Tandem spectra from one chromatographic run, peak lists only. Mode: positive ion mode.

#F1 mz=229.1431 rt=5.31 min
70.0952(2); 88.0716(4); 101.0825(3); 111.0918(6); 129.0827(31); 141.1012(4); 142.0870(9); 147.0920(36); 183.0316(2); 185.0459(3); 193.1350(12); 197.0320(4); 201.0017(3); 211.1353(100)

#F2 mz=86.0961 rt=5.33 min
56.1663(3); 57.1110(22); 58.0661(7); 67.1131(10); 68.4800(3); 69.0922(100)

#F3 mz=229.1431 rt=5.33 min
101.1257(3); 111.0980(6); 129.0800(31); 141.1063(4); 142.1207(8); 147.0809(38); 183.0097(3); 185.0217(2); 193.0835(12); 197.1020(3); 201.0167(2); 211.1245(100)

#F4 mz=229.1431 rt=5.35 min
88.1086(5); 101.1122(3); 111.0657(6); 129.0657(32); 141.0983(4); 142.1092(8); 147.0683(37); 182.9892(3); 185.0233(2); 193.1248(11); 197.0511(3); 201.0956(3); 211.1577(100)

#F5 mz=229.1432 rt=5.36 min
111.0900(6); 129.0802(31); 141.1210(4); 142.1335(9); 147.0776(35); 183.0875(2); 185.0633(3); 193.1450(11); 197.0328(3); 211.1305(100)

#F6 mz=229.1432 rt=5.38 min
83.1053(4); 111.0842(6); 129.0831(35); 141.1323(4); 142.1384(8); 147.0920(37); 183.0641(3); 184.9392(4); 193.1282(13); 197.0249(4); 201.0630(3); 211.1319(100)

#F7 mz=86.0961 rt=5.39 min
57.0233(24); 58.1422(8); 67.1264(14); 68.1194(3); 69.0878(100)

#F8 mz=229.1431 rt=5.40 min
101.0941(2); 111.0683(5); 129.0690(33); 141.1050(4); 142.0896(9); 147.0640(40); 182.9990(3); 185.0589(2); 187.2130(2); 193.1007(12); 197.0352(3); 201.1166(2); 211.1076(100); 211.7556(3)

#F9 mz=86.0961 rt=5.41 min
57.0294(38); 69.0809(100); 74.9646(3)

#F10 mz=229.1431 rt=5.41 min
88.1227(5); 101.1342(3); 111.0970(6); 129.0656(30); 141.1010(4); 142.1026(8); 147.0527(38); 182.9670(3); 185.0534(2); 193.1143(12); 197.0311(4); 200.9934(2); 211.1380(100)

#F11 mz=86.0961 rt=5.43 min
57.0473(24); 67.0182(12); 69.0909(100)

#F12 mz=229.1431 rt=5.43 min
83.1063(3); 88.1189(4); 111.1050(5); 129.0777(31); 141.1017(4); 142.1049(9); 147.0656(36); 182.9911(3); 185.0389(2); 193.1028(12); 197.0507(3); 201.1865(2); 211.1271(100)

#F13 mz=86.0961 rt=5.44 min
55.9375(6); 57.0697(100); 58.0408(25); 68.1020(17); 73.9937(3)

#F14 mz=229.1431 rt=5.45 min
101.1055(3); 111.1236(6); 129.0948(32); 141.1018(4); 142.0894(8); 147.0770(37); 183.0310(3); 185.0613(3); 193.1076(13); 197.0448(4); 201.0612(2); 211.1549(100)

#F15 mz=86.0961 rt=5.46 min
58.0402(13); 67.0244(14); 68.0859(5); 69.0598(100)

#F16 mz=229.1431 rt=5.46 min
88.1211(4); 111.1301(6); 129.1078(31); 141.1591(4); 142.0999(9); 147.1029(37); 183.1586(3); 185.0598(2); 193.1284(12); 197.0356(3); 201.0961(3); 211.1409(100)

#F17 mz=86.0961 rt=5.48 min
55.9729(10); 57.0794(100); 67.0901(55)

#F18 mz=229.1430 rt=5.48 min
83.1132(4); 111.0991(5); 129.0628(34); 141.1622(4); 142.1126(7); 147.0812(38); 183.1356(3); 185.0219(3); 193.1008(10); 197.0203(4); 211.1722(100)

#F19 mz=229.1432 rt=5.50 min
88.0974(4); 111.1073(5); 129.0988(33); 141.1446(5); 142.1384(8); 147.0840(38); 183.0312(3); 185.1615(2); 193.1032(13); 197.0826(3); 211.1227(100)

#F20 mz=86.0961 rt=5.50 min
55.9666(3); 57.0814(35); 68.0676(2); 69.0932(100)

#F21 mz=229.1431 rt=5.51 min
83.1040(4); 88.0855(4); 101.0784(3); 111.0655(6); 129.0564(32); 141.0643(5); 142.0893(6); 147.0589(38); 182.9710(3); 185.0876(2); 193.0901(12); 197.0157(3); 201.0092(2); 211.0723(100)

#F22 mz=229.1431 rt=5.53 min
70.0915(2); 83.1112(4); 88.0959(4); 101.1323(2); 111.0923(6); 129.0808(32); 141.1302(4); 142.1151(8); 147.0825(41); 183.0388(3); 185.0664(3); 193.1183(14); 197.0979(3); 201.0570(3); 211.1356(100)

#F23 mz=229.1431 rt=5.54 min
111.1053(6); 129.0661(30); 141.0724(4); 142.1314(7); 147.0907(38); 183.0016(3); 185.1672(3); 193.1429(11); 197.0961(3); 201.1392(2); 211.1594(100)

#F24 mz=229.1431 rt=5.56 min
83.1177(4); 88.1246(4); 111.1067(6); 129.0826(31); 141.0950(4); 142.0896(6); 147.0577(35); 183.0316(3); 185.0550(2); 193.1282(12); 197.0137(4); 201.0205(2); 211.1318(100)

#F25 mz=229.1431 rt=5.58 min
111.1089(6); 129.1125(33); 141.1148(3); 142.1448(7); 147.0892(38); 183.1065(3); 185.0742(3); 193.1285(12); 197.0452(4); 201.0862(2); 211.1465(100)

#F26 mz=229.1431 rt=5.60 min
83.1183(4); 88.1115(5); 111.1054(7); 129.0646(32); 141.1178(4); 142.1042(7); 147.0361(36); 183.0570(3); 185.1162(2); 187.1311(2); 193.1176(10); 197.0619(3); 201.1258(3); 211.1335(100)

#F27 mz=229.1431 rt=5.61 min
83.1097(4); 101.0915(3); 111.0768(6); 129.0674(31); 141.1161(4); 142.1143(6); 147.0565(37); 183.0299(3); 185.1216(2); 193.0909(11); 196.9958(3); 201.0782(2); 211.1285(100)

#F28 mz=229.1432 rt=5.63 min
88.1024(4); 101.0876(3); 111.0817(6); 129.0273(31); 141.1092(4); 142.1263(7); 147.0563(36); 183.0822(3); 185.0170(3); 193.1223(11); 197.0131(3); 211.0986(100)

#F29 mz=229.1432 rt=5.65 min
83.0981(4); 88.1236(5); 101.1331(3); 111.0511(6); 129.0590(32); 141.1027(4); 142.0722(6); 147.0447(39); 183.0153(3); 184.9676(3); 193.1107(13); 197.0062(3); 201.0624(3); 211.1080(100)

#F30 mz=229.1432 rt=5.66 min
111.1078(6); 129.0848(32); 142.1216(6); 147.0826(39); 183.0659(3); 185.0426(3); 187.1661(2); 193.1246(13); 197.0392(3); 201.0095(2); 211.1341(100); 211.8437(3)

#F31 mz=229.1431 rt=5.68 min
83.1185(5); 88.1163(5); 101.1076(3); 111.0787(6); 129.0705(34); 141.0702(5); 142.1198(6); 147.0771(40); 182.9996(4); 185.0172(2); 193.1048(13); 197.0551(3); 201.0603(3); 211.1144(100)

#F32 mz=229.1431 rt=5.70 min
88.1063(5); 101.1326(3); 111.0847(6); 129.1039(33); 141.1792(5); 142.1253(6); 147.0664(39); 182.9981(3); 185.1096(3); 193.1274(12); 196.9139(3); 211.1266(100); 211.7604(5)

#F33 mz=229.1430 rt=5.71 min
83.1040(4); 88.0925(5); 111.0865(5); 129.0988(32); 141.1084(4); 142.1296(7); 147.0780(37); 183.0239(4); 185.0581(3); 193.1082(12); 197.0393(4); 201.0227(2); 211.1230(100)

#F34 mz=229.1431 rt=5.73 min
111.1294(6); 129.1191(31); 142.1659(6); 147.0940(41); 183.1019(3); 185.0942(3); 193.1398(12); 196.9748(3); 201.0708(3); 211.1460(100); 211.7834(5)

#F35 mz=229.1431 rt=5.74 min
88.1022(5); 111.0967(7); 129.0771(34); 141.1193(3); 142.1170(5); 147.0897(39); 182.9586(2); 184.9779(3); 193.1198(12); 197.0763(4); 211.1373(100)

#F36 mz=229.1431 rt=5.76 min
88.0716(4); 101.1338(3); 111.1019(6); 129.0684(32); 141.0963(4); 142.1040(5); 147.0764(37); 183.0119(3); 185.0912(4); 193.0972(11); 196.9614(4); 201.0485(3); 211.1188(100)

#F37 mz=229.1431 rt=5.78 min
111.0906(7); 129.0973(31); 141.0916(4); 142.1242(5); 147.0973(40); 183.1108(3); 185.1137(3); 193.1186(12); 197.1324(4); 201.0915(3); 211.1324(100); 211.7697(5)

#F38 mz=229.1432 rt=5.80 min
83.1132(4); 88.1213(4); 101.0975(3); 111.0698(6); 129.1023(29); 141.1141(4); 142.0917(4); 147.0707(39); 183.0571(3); 185.0671(2); 193.0998(12); 197.1078(3); 211.1098(100)

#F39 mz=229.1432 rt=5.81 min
101.1194(3); 111.1256(7); 129.1230(30); 141.1406(4); 142.1456(5); 147.1003(38); 183.0299(3); 184.9450(3); 193.1667(12); 197.1045(3); 211.1949(100)

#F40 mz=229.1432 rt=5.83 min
83.0787(5); 111.0624(5); 129.0686(31); 141.0878(4); 142.1016(4); 147.0767(37); 182.9835(3); 184.9648(2); 193.0970(12); 197.0219(2); 211.1264(100); 211.7858(4)

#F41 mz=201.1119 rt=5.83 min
111.1110(30); 129.0906(94); 147.0940(7); 155.0158(4); 157.0053(9); 159.1333(3); 165.1368(2); 169.0219(11); 173.0495(3); 183.0879(100)

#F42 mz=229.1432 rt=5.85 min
71.0520(2); 83.1030(5); 101.1089(3); 111.0718(6); 129.0680(32); 141.1198(4); 142.0878(5); 147.0311(35); 183.0524(3); 184.9975(3); 187.1328(2); 193.0993(13); 196.9578(3); 211.0860(100)

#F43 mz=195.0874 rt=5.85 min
89.0981(13); 107.1396(3); 121.1597(3); 133.1588(18); 135.1064(10); 138.1073(100); 139.0755(5); 149.0522(15); 150.0992(3); 151.0533(31); 153.1090(5); 163.0824(6); 166.2052(3); 167.1050(5); 177.1079(34)

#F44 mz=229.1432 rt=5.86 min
88.1228(6); 111.0959(7); 129.0755(32); 141.1128(4); 142.0910(4); 147.0557(42); 182.9975(3); 185.0591(2); 187.0931(2); 193.0848(13); 197.0928(3); 201.1152(3); 211.0994(100)

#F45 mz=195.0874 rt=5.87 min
89.0920(14); 107.1110(2); 133.0888(16); 135.0788(12); 137.1729(3); 138.1040(100); 139.0640(4); 149.0765(17); 150.0583(3); 151.0232(30); 153.1032(4); 163.0539(5); 166.0842(2); 167.0644(5); 177.1116(32)

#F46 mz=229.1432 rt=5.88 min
88.0910(5); 101.1206(3); 111.1094(6); 129.0842(33); 141.0945(4); 147.0866(42); 183.0134(3); 185.0574(3); 193.1290(14); 197.1548(2); 201.0437(3); 211.1698(100); 211.8485(3)

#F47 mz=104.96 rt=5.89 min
58.0739(5); 77.0665(5); 86.0928(17); 86.9961(100); 89.1256(4); 91.0553(4)

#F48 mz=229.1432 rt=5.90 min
83.0790(4); 88.1019(5); 101.1128(3); 111.0916(6); 129.0745(32); 141.1009(4); 142.0825(5); 147.0374(40); 183.0128(3); 184.8754(3); 193.1434(14); 197.0886(3); 211.1086(100)

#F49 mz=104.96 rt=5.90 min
61.0395(3); 62.0892(3); 73.0439(14); 75.0086(2); 77.0735(4); 86.1108(13); 87.0056(100); 87.9596(2); 89.0566(2); 90.9210(6)

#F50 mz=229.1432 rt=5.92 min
88.1040(4); 111.1116(6); 129.0446(29); 141.0987(4); 142.1753(4); 147.0829(39); 183.0348(3); 185.0430(3); 193.0953(14); 197.1024(3); 201.0411(3); 211.1041(100)

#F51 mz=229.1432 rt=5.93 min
83.1019(4); 101.1189(3); 111.0644(6); 129.0674(30); 141.1054(4); 142.0800(4); 147.0582(37); 183.0238(4); 184.9882(3); 193.1054(12); 196.9968(4); 201.0334(3); 211.1237(100)

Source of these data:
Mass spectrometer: LTQ Orbitrap Velos (Thermo Scientific)
Preparation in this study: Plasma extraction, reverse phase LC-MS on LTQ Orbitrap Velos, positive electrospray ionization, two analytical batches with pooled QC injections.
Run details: run type: pooled QC
Study: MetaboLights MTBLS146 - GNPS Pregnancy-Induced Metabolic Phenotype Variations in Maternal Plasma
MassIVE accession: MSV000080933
